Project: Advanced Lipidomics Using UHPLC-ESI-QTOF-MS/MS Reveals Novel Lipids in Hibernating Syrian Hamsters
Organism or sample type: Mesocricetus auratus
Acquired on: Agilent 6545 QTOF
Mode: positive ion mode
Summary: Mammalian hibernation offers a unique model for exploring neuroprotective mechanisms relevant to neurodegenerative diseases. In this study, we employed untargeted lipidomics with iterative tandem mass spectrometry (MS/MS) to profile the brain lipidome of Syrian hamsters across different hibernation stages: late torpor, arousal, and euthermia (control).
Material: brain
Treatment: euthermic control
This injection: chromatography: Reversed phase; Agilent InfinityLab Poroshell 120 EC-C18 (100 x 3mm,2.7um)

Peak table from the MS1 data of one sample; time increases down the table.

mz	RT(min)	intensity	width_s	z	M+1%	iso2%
865.530	11.14	7.6e2	11	-	-	-
371.163	11.14	7.4e2	64	-	-	-
784.567	11.14	6.9e2	13	-	-	-
1480.105	11.14	6.5e2	7	1	120	-
298.346	11.14	5.6e2	59	-	-	-
828.510	11.16	2.3e3	9	-	-	-
461.286	11.16	1.5e3	53	-	-	-
862.632	11.16	1.4e3	12	1	57	-
401.348	11.16	1.2e3	52	-	-	-
862.530	11.16	8.5e2	7	-	-	-
920.531	11.16	8.4e2	15	1	63	-
419.275	11.16	8.3e2	48	-	-	-
169.133	11.16	6.9e2	57	-	-	-
528.439	11.16	5.8e2	14	-	-	-
495.479	11.16	5.6e2	26	-	-	-
842.653	11.17	3.3e3	14	-	-	-
824.618	11.19	2.7e3	11	1	43	-
178.132	11.19	8.2e2	37	-	-	-
143.125	11.19	7.7e2	95	-	-	-
338.255	11.19	6.8e2	50	-	-	-
386.382	11.19	6.2e2	13	-	-	-
190.126	11.19	6.2e2	60	-	-	-
325.228	11.21	8.2e2	46	-	-	-
228.196	11.21	7.9e2	7	-	-	-
876.613	11.22	2.8e3	6	1	50	-
771.574	11.22	2.0e3	11	-	-	-
443.345	11.22	1.1e3	64	-	-	-
309.227	11.22	8.5e2	50	-	-	-
892.608	11.22	7.9e2	5	-	-	-
898.595	11.22	6.4e2	5	-	-	-
457.288	11.22	5.9e2	16	-	-	-
319.284	11.22	5.9e2	46	-	-	-
838.535	11.24	2.5e3	7	1	60	-
439.382	11.24	2.4e3	418	-	-	-
852.701	11.24	1.7e3	8	1	53	-
610.578	11.24	1.6e3	10	-	-	-
592.566	11.24	1.5e3	8	1	45	-
842.592	11.24	9.8e2	24	-	-	-
700.635	11.24	9.2e2	5	-	-	-
817.632	11.24	7.2e2	6	-	-	-
272.258	11.24	7.2e2	66	-	-	-
960.469	11.26	2.2e3	13	1	50	-
343.296	11.26	2.2e3	108	-	-	-
880.522	11.26	1.3e3	12	-	-	-
882.670	11.26	9.6e2	11	-	-	-
383.269	11.26	7.8e2	12	-	-	-
1566.226	11.26	7.1e2	4	-	-	-
879.589	11.26	7.1e2	6	-	-	-
737.537	11.26	6.4e2	7	-	-	-
466.370	11.26	6.4e2	26	-	-	-
1042.473	11.26	5.7e2	4	-	-	-
689.513	11.27	2.5e3	9	1	42	-
758.569	11.27	1.9e3	11	1	57	-
902.629	11.27	1.8e3	8	1	54	-
666.638	11.27	1.3e3	13	1	62	-
843.656	11.27	1.1e3	15	1	66	-
936.529	11.27	9.1e2	13	-	-	-
515.347	11.27	8.7e2	23	-	-	-
285.334	11.27	7.5e2	35	-	-	-
899.693	11.27	7.3e2	5	-	-	-
850.629	11.27	7.2e2	5	-	-	-
725.582	11.29	3.9e3	8	1	52	58
437.352	11.29	3.4e3	25	-	-	-
415.274	11.29	2.4e3	12	-	-	-
814.512	11.29	2.3e3	11	1	47	-
572.452	11.29	1.9e3	75	-	-	-
857.502	11.29	1.8e3	13	1	52	-
618.576	11.29	1.7e3	8	-	-	-
636.593	11.29	1.7e3	8	1	65	-
952.523	11.29	1.4e3	13	-	-	-
764.572	11.29	1.3e3	14	-	-	-
1592.245	11.29	1.2e3	4	1	108	-
861.618	11.29	9.4e2	7	-	-	-
606.458	11.29	8.6e2	31	-	-	-
673.530	11.29	7.7e2	15	-	-	-
559.431	11.29	7.2e2	39	-	-	-
471.324	11.29	7.0e2	18	-	-	-
1500.175	11.29	6.8e2	4	1	111	-
684.556	11.31	4.0e3	8	1	57	25
818.637	11.31	3.8e3	9	1	53	-
1478.090	11.31	3.8e3	7	1	98	-
769.628	11.31	3.4e3	20	-	-	-
1500.072	11.31	2.9e3	7	1	118	-
1522.055	11.31	2.2e3	8	1	127	-
380.337	11.31	2.1e3	423	-	-	-
870.518	11.31	1.8e3	12	1	61	-
812.516	11.31	1.5e3	11	1	54	-
830.482	11.31	1.3e3	11	1	46	-
788.497	11.31	1.3e3	18	-	-	-
587.539	11.31	1.2e3	9	-	-	-
462.294	11.31	1.1e3	22	-	-	-
480.309	11.31	1.0e3	10	-	-	-
1147.791	11.31	7.7e2	5	-	-	-
133.086	11.31	6.7e2	110	-	-	-
783.643	11.32	4.4e3	9	1	44	-
766.514	11.32	3.9e3	7	1	52	21
705.562	11.32	2.1e3	9	-	-	-
790.512	11.32	2.0e3	6	-	-	-
1546.054	11.32	1.9e3	5	1	101	80
1523.564	11.32	1.1e3	4	-	-	-
